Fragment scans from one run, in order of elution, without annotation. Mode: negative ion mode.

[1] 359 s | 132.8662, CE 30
mz = { 72.991, 75.007, 132.866 };
intensity = { 1.6, 1.8, 100.0 };

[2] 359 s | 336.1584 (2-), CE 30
mz = { 55.351, 64.218, 75.007, 81.196, 85.028, 91.319, 96.959, 102.242, 108.106, 112.015, 113.023, 124.907, 197.949, 210.568, 336.158, 463.286, 479.284, 497.291 };
intensity = { 2.9, 2.9, 18.3, 3.1, 5.4, 3.7, 33.3, 3.2, 3.7, 5.1, 5.1, 3.4, 3.1, 3.1, 100.0, 3.9, 7.0, 12.7 };

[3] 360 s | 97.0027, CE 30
mz = { 52.332, 78.367, 78.958, 97.003 };
intensity = { 69.7, 52.9, 69.3, 100.0 };

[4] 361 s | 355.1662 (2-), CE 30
mz = { 59.012, 71.012, 73.355, 75.007, 85.028, 95.012, 99.008, 113.023, 175.023, 179.137, 267.150, 267.180, 267.652, 485.571, 535.308, 536.316 };
intensity = { 16.3, 15.7, 4.3, 5.7, 38.8, 5.4, 18.8, 64.5, 5.1, 4.2, 100.0, 6.1, 21.0, 4.1, 95.0, 15.2 };

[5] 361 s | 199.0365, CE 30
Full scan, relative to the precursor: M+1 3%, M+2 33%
mz = { 78.033, 87.007, 91.973, 160.895 };
intensity = { 95.6, 100.0, 91.1, 84.6 };

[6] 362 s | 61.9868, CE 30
mz = { 61.987 };
intensity = { 100.0 };

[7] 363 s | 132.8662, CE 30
mz = { 71.267, 85.089, 106.459, 127.077, 132.866 };
intensity = { 1.1, 1.0, 1.2, 1.0, 100.0 };

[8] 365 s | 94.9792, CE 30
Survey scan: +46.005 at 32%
mz = { 76.968, 79.956, 94.979 };
intensity = { 6.5, 61.9, 100.0 };

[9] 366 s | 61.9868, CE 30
mz = { 61.987 };
intensity = { 100.0 };

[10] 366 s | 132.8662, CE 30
mz = { 58.037, 72.991, 75.007, 132.866 };
intensity = { 1.0, 1.5, 1.3, 100.0 };

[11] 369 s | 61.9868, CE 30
mz = { 61.987 };
intensity = { 100.0 };

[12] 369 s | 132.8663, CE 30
mz = { 75.008, 89.377, 132.866 };
intensity = { 0.9, 1.0, 100.0 };

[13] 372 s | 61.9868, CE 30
mz = { 61.987 };
intensity = { 100.0 };

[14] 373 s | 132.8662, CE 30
mz = { 63.085, 64.948, 89.040, 132.866 };
intensity = { 1.1, 1.1, 1.3, 100.0 };

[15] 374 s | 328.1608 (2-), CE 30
mz = { 58.602, 71.012, 75.007, 76.286, 85.028, 87.894, 113.023, 197.821, 328.161, 463.289, 474.571, 481.299 };
intensity = { 3.1, 5.1, 31.9, 3.8, 13.7, 3.3, 7.5, 20.7, 100.0, 7.6, 3.7, 23.1 };

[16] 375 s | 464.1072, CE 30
mz = { 74.023, 402.299 };
intensity = { 100.0, 9.3 };

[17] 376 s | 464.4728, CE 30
mz = { 74.023, 402.300 };
intensity = { 100.0, 9.5 };

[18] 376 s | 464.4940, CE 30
mz = { 74.023, 402.300 };
intensity = { 100.0, 9.0 };

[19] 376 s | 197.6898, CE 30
mz = { 51.785, 74.341, 99.188, 124.573, 145.637, 165.652 };
intensity = { 83.8, 79.4, 83.8, 76.5, 100.0, 77.1 };

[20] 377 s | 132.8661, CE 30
mz = { 89.694, 132.866 };
intensity = { 2.6, 100.0 };

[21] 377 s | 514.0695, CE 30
mz = { 514.104, 514.139, 514.282, 514.426, 514.467 };
intensity = { 0.5, 0.5, 100.0, 0.6, 0.8 };

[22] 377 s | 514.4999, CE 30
mz = { 514.099, 514.282, 514.426, 514.462 };
intensity = { 0.6, 100.0, 0.7, 0.9 };

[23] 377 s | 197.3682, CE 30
mz = { 71.942, 126.907, 155.032, 168.028 };
intensity = { 96.3, 91.5, 92.0, 100.0 };

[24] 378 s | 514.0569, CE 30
mz = { 57.142, 57.145, 128.567 };
intensity = { 100.0, 30.2, 29.0 };

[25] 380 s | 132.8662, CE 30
mz = { 63.242, 88.995, 94.715, 98.726, 100.236, 105.617, 119.515, 132.866 };
intensity = { 1.2, 1.0, 1.0, 1.3, 1.1, 1.0, 1.0, 100.0 };

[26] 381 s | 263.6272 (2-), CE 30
mz = { 74.023, 96.958, 200.244, 263.627, 453.230 };
intensity = { 74.2, 19.3, 3.5, 100.0, 32.8 };

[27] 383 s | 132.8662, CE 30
mz = { 132.866 };
intensity = { 100.0 };

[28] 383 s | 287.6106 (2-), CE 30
mz = { 96.959, 124.006, 197.721, 287.611, 304.207, 478.262 };
intensity = { 31.9, 1.5, 6.3, 100.0, 1.3, 16.5 };

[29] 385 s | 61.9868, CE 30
mz = { 61.987 };
intensity = { 100.0 };

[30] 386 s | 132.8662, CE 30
mz = { 52.981, 61.899, 72.991, 132.866 };
intensity = { 0.9, 1.1, 1.4, 100.0 };

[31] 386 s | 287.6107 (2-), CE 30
mz = { 51.338, 96.959, 100.125, 164.512, 197.406, 200.322, 280.001, 287.611, 339.271, 455.240, 478.263, 527.589 };
intensity = { 4.5, 41.3, 5.6, 5.6, 4.7, 10.6, 5.1, 100.0, 4.9, 4.9, 21.2, 4.7 };

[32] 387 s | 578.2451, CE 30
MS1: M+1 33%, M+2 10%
mz = { 498.288 };
intensity = { 100.0 };

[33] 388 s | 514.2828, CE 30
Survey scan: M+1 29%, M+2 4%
mz = { 220.058, 252.259, 304.222, 498.253, 514.282 };
intensity = { 0.8, 0.7, 0.9, 0.6, 100.0 };

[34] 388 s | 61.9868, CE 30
mz = { 61.987 };
intensity = { 100.0 };

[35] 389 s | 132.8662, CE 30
mz = { 69.902, 132.866 };
intensity = { 0.9, 100.0 };

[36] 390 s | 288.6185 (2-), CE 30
mz = { 51.837, 52.337, 69.497, 71.950, 96.958, 102.843, 132.620, 202.703, 215.067, 288.618, 374.181, 460.089, 480.278 };
intensity = { 1.2, 1.1, 1.4, 1.4, 15.1, 1.2, 1.3, 1.6, 1.2, 100.0, 1.2, 1.2, 5.3 };

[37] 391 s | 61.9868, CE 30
mz = { 61.987 };
intensity = { 100.0 };

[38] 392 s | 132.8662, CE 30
mz = { 51.924, 54.061, 72.991, 120.067, 132.866 };
intensity = { 1.1, 0.9, 1.4, 1.2, 100.0 };

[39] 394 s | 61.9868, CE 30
mz = { 61.987 };
intensity = { 100.0 };

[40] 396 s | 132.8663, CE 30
mz = { 58.987, 60.080, 125.882, 132.866 };
intensity = { 0.8, 0.9, 1.0, 100.0 };

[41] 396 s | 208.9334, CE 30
mz = { 76.146, 87.654, 95.315, 135.341, 142.996, 152.081 };
intensity = { 68.8, 74.5, 69.7, 68.8, 100.0, 67.7 };

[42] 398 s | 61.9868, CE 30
mz = { 61.987 };
intensity = { 100.0 };

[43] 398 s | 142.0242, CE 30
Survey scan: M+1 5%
mz = { 68.910, 139.837, 142.024 };
intensity = { 100.0, 95.3, 87.8 };

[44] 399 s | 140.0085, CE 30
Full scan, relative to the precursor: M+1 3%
mz = { 71.421, 97.003, 124.155, 138.441, 140.009 };
intensity = { 10.1, 100.0, 10.6, 10.2, 13.0 };

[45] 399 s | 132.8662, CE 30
mz = { 55.954, 93.335, 121.886, 132.866 };
intensity = { 1.2, 1.0, 1.0, 100.0 };

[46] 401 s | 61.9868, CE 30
mz = { 61.987 };
intensity = { 100.0 };

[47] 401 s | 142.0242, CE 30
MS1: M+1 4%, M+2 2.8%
mz = { 51.652, 71.024, 76.620, 88.951, 129.581 };
intensity = { 56.6, 100.0, 76.0, 64.4, 61.5 };

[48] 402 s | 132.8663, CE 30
mz = { 132.866 };
intensity = { 100.0 };

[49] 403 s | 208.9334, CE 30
mz = { 79.736, 107.895 };
intensity = { 100.0, 89.6 };

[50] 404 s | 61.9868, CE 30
mz = { 61.987 };
intensity = { 100.0 };

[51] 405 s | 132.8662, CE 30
mz = { 65.868, 68.752, 90.047, 129.627, 132.866 };
intensity = { 1.0, 1.1, 1.0, 1.0, 100.0 };

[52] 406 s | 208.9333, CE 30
mz = { 50.952, 70.055, 73.028, 75.051, 78.008, 80.910, 84.891, 93.957, 95.106, 101.886, 131.034, 133.847, 142.997, 146.965, 163.072, 172.957, 179.113, 191.909 };
intensity = { 79.3, 82.7, 81.5, 80.3, 88.9, 78.4, 87.9, 78.8, 79.2, 78.1, 79.3, 83.1, 85.5, 76.0, 87.5, 100.0, 81.8, 89.0 };

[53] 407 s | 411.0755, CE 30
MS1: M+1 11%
mz = { 96.019, 97.002, 139.024, 140.008, 142.024, 149.131, 182.030, 185.030, 228.036 };
intensity = { 27.5, 24.6, 71.4, 54.1, 100.0, 13.4, 94.9, 85.2, 66.4 };

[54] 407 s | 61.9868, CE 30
mz = { 61.987 };
intensity = { 100.0 };

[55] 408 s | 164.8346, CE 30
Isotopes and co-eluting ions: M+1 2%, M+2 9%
mz = { 79.933, 112.021, 121.028, 152.091, 164.835 };
intensity = { 1.3, 1.7, 13.0, 1.4, 100.0 };

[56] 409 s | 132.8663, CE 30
mz = { 73.148, 132.866 };
intensity = { 1.1, 100.0 };

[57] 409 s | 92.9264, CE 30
mz = { 51.630, 92.927 };
intensity = { 7.6, 100.0 };

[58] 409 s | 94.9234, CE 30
mz = { 53.665, 55.613, 63.241, 76.968, 87.250, 94.924 };
intensity = { 7.1, 5.1, 5.5, 11.4, 5.8, 100.0 };

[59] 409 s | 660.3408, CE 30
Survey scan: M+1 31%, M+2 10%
mz = { 61.077, 196.969, 252.299, 274.246, 360.437, 407.258, 660.341 };
intensity = { 1.5, 1.7, 1.8, 2.0, 2.0, 1.6, 100.0 };

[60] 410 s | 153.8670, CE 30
mz = { 70.023, 153.867 };
intensity = { 1.0, 100.0 };

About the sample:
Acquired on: Thermo Q Exactive Plus Orbitrap
Sample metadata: method: HILIC, negative mode; run type: pooled QC; material: Jejunum
Study: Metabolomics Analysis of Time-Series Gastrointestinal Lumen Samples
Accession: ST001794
